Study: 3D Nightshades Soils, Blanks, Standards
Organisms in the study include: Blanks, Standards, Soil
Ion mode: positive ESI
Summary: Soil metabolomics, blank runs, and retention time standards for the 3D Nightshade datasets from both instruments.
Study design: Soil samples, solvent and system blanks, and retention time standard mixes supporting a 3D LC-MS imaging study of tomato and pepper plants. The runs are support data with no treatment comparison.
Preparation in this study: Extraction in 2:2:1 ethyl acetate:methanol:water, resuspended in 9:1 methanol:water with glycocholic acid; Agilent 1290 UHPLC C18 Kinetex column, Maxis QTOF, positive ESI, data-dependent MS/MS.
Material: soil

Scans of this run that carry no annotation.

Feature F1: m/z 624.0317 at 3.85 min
peak_list = [(393.970,4),(455.987,4),(477.988,7),(540.005,13),(558.016,6),(622.029,100)]

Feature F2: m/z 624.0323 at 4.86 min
peak_list = [(477.987,5),(540.004,11),(558.014,6),(622.028,100)]

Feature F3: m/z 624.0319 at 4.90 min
peak_list = [(393.969,7),(455.987,4),(477.987,7),(540.005,14),(558.015,6),(622.029,100)]

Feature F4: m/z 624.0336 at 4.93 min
peak_list = [(393.969,5),(477.987,5),(540.005,14),(558.016,6),(622.029,100)]

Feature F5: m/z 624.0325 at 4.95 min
peak_list = [(393.969,5),(477.987,6),(540.005,12),(558.014,5),(622.029,100)]

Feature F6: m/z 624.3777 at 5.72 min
peak_list = [(455.986,5),(475.993,6),(477.987,6),(540.006,15),(558.018,5),(622.029,100),(624.375,13)]

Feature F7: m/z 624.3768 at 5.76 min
peak_list = [(393.969,4),(413.975,4),(455.988,6),(475.988,5),(477.988,9),(540.007,16),(558.013,6),(622.028,100)]

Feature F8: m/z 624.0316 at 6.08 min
peak_list = [(475.991,4),(477.988,5),(540.003,16),(558.016,6),(622.028,100)]

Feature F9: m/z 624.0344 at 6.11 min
peak_list = [(393.969,4),(475.990,5),(477.989,8),(540.006,19),(622.028,100)]

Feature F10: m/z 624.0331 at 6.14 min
peak_list = [(475.990,4),(477.991,6),(540.004,16),(558.015,5),(622.030,100)]

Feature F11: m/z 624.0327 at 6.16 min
peak_list = [(475.992,5),(477.987,6),(540.006,15),(558.014,6),(622.029,100)]

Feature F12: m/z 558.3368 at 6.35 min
peak_list = [(102.070,6),(121.066,7),(133.086,9),(144.076,6),(165.090,5),(166.089,12),(177.113,11),(191.139,9),(433.251,8),(558.337,100)]

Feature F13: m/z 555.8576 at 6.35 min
peak_list = [(121.065,35),(133.086,60),(147.079,39),(166.087,100),(177.110,64),(188.104,47),(191.142,58),(221.139,60),(232.129,40),(235.170,36),(243.116,48),(254.154,43),(331.173,37),(433.244,45)]

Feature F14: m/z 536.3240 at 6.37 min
peak_list = [(121.066,9),(133.087,11),(144.076,8),(147.080,7),(165.091,4),(177.110,4),(191.141,8),(199.094,3),(210.115,4),(235.169,5),(287.143,5),(477.275,4),(536.323,100)]

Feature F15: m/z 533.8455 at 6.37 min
peak_list = [(121.066,40),(133.086,100),(144.080,57),(147.082,51),(165.092,84),(166.091,90),(177.114,99),(191.141,78),(209.117,62),(210.116,51),(221.137,39),(254.141,37),(477.278,69),(521.306,47)]

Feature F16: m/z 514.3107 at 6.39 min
peak_list = [(121.065,7),(133.087,7),(144.077,4),(165.092,6),(166.090,7),(177.112,8),(188.103,4),(191.144,4),(221.139,3),(511.306,3),(514.310,100)]

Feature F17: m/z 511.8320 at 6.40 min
peak_list = [(121.066,100),(133.085,83),(135.079,34),(144.077,77),(147.080,41),(166.090,65),(177.111,64),(188.105,46),(191.143,35),(209.113,50),(221.139,32),(226.119,34),(232.128,39),(235.170,47)]

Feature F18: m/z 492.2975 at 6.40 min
peak_list = [(121.065,8),(124.080,3),(133.087,9),(144.077,5),(147.081,3),(165.091,4),(177.113,4),(191.143,3),(210.116,4),(235.166,3),(481.262,3),(489.290,3),(489.785,3),(492.297,100)]

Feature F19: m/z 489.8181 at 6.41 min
peak_list = [(121.065,100),(133.086,45),(144.077,55),(147.081,37),(165.092,51),(166.090,70),(177.113,40),(191.144,57),(209.115,31),(210.118,30),(235.171,37)]

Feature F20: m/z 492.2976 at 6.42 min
peak_list = [(121.065,7),(133.088,9),(135.082,4),(142.945,3),(165.092,4),(166.092,4),(177.110,4),(188.102,4),(191.140,5),(221.139,4),(457.257,7),(478.280,5),(489.296,5),(489.783,4),(492.298,100)]

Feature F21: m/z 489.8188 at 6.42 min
peak_list = [(121.065,100),(133.088,60),(144.078,52),(147.083,33),(165.090,39),(166.093,41),(177.110,46),(191.143,36),(210.116,29),(235.165,27),(305.245,35)]

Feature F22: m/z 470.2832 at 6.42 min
peak_list = [(121.066,6),(133.086,5),(144.073,4),(147.078,5),(191.141,5),(467.275,7),(467.781,6),(468.280,4),(470.284,100)]

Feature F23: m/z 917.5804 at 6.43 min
peak_list = [(147.081,3),(789.989,3),(917.581,100)]

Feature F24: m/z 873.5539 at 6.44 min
peak_list = [(177.107,1),(227.124,1),(283.020,2),(507.283,2),(873.555,100)]

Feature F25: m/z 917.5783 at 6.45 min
peak_list = [(677.976,5),(789.986,5),(917.580,100)]

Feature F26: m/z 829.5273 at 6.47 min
peak_list = [(133.086,2),(199.093,1),(243.114,1),(479.243,2),(551.303,1),(829.529,100)]

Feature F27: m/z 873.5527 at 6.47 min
peak_list = [(283.018,2),(873.554,100)]

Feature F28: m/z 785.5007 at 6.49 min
peak_list = [(184.073,3),(785.501,100)]

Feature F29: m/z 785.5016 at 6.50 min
peak_list = [(156.075,1),(184.072,3),(185.077,1),(271.147,1),(287.145,1),(507.270,1),(715.418,1),(785.501,100)]

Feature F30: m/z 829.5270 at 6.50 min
peak_list = [(829.527,100)]

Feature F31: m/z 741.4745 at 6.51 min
peak_list = [(171.066,1),(199.094,1),(306.278,2),(463.253,1),(741.476,100)]

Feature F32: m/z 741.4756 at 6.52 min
peak_list = [(133.086,1),(191.142,1),(199.094,2),(243.119,1),(259.114,1),(271.146,1),(287.146,1),(306.276,2),(337.272,1),(671.400,1),(741.476,100)]

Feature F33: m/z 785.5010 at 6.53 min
peak_list = [(155.068,4),(184.073,19),(551.298,3),(785.500,100)]

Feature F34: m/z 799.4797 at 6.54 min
peak_list = [(741.480,12),(742.480,5),(799.480,100)]

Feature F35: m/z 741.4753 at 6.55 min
peak_list = [(287.148,3),(306.277,6),(571.476,3),(741.474,100)]

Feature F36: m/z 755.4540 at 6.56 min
peak_list = [(184.071,7),(697.449,7),(755.453,100)]

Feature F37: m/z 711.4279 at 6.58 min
peak_list = [(134.981,3),(257.102,2),(597.485,2),(598.491,2),(653.422,3),(654.425,2),(711.427,100)]

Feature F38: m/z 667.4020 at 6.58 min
peak_list = [(141.017,1),(229.061,1),(389.177,2),(609.394,5),(610.403,1),(667.402,100)]

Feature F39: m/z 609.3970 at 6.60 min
peak_list = [(243.117,2),(495.398,1),(609.396,100)]

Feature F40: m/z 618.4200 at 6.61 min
peak_list = [(103.040,83),(121.065,21),(131.071,38),(135.081,26),(147.079,23),(175.095,48),(191.093,27),(191.143,21),(209.115,35),(235.169,55),(279.191,27),(305.246,21),(393.970,26),(413.973,35),(455.987,23),(461.236,28),(475.990,47),(477.988,55),(531.310,26),(540.004,100),(558.014,53),(618.417,29)]

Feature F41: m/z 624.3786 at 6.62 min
peak_list = [(393.969,9),(475.994,5),(477.988,6),(540.005,15),(558.013,7),(565.371,7),(622.027,100),(624.379,49)]

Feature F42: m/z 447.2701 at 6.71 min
peak_list = [(389.265,15),(447.270,100)]

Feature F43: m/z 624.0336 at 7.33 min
peak_list = [(477.987,7),(540.005,14),(558.016,7),(622.029,100)]

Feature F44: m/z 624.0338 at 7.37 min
peak_list = [(477.989,7),(540.003,16),(558.014,8),(622.028,100)]

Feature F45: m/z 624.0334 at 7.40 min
peak_list = [(455.986,5),(477.988,7),(540.004,14),(558.015,6),(622.029,100)]

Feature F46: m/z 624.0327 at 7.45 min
peak_list = [(393.968,5),(477.987,6),(540.004,13),(558.016,6),(622.029,100)]

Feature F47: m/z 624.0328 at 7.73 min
peak_list = [(393.967,5),(477.991,6),(540.004,12),(558.014,4),(622.028,100),(624.033,4)]

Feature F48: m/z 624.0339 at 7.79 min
peak_list = [(393.970,7),(477.990,5),(540.005,14),(622.029,100)]

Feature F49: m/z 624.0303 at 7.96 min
peak_list = [(393.968,4),(455.985,4),(477.987,8),(540.005,17),(622.029,100)]

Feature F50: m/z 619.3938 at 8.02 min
peak_list = [(125.992,8),(269.941,8),(289.940,10),(290.923,9),(291.938,8),(331.952,12),(351.957,19),(352.941,10),(393.973,29),(395.963,8),(413.975,26),(415.978,19),(455.989,27),(475.992,21),(477.989,49),(507.404,27),(520.000,8),(540.005,100),(541.002,16),(558.017,35),(559.022,11),(602.009,10)]

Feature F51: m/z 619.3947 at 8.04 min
peak_list = [(269.936,6),(289.944,16),(331.953,15),(333.945,7),(351.957,8),(373.963,6),(391.979,7),(393.968,21),(395.967,7),(413.977,15),(415.972,23),(435.982,7),(455.985,21),(457.978,7),(475.992,17),(477.987,30),(507.399,19),(540.004,100),(541.008,13),(558.012,33)]

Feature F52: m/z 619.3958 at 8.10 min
peak_list = [(125.990,10),(169.025,9),(287.944,7),(290.928,16),(291.938,8),(292.920,8),(309.945,10),(311.950,8),(331.956,10),(351.962,9),(353.956,7),(373.964,7),(393.967,27),(413.974,15),(415.973,15),(455.986,25),(475.992,17),(477.987,42),(494.002,7),(507.399,16),(540.005,100),(558.017,23)]

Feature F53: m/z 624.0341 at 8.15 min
peak_list = [(413.976,4),(455.986,5),(475.991,6),(477.987,8),(540.005,18),(558.014,7),(622.029,100)]

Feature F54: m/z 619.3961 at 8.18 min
peak_list = [(125.992,17),(289.943,8),(291.939,9),(309.952,9),(329.952,11),(331.951,12),(333.947,7),(393.968,23),(413.973,21),(415.970,20),(455.990,20),(457.980,14),(475.994,19),(476.989,7),(477.987,58),(478.973,9),(507.403,31),(508.396,9),(540.006,100),(541.010,11),(558.016,27),(559.016,8)]

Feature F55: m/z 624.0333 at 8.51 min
peak_list = [(477.988,8),(540.005,13),(558.017,8),(622.029,100)]

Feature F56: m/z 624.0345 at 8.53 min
peak_list = [(393.970,5),(477.989,6),(540.005,13),(558.017,5),(622.029,100)]

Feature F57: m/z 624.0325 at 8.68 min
peak_list = [(393.969,4),(455.986,5),(475.994,5),(477.989,7),(540.005,17),(558.017,6),(622.029,100)]

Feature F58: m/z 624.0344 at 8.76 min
peak_list = [(393.968,5),(475.993,5),(477.987,7),(540.007,15),(558.014,5),(622.028,100)]
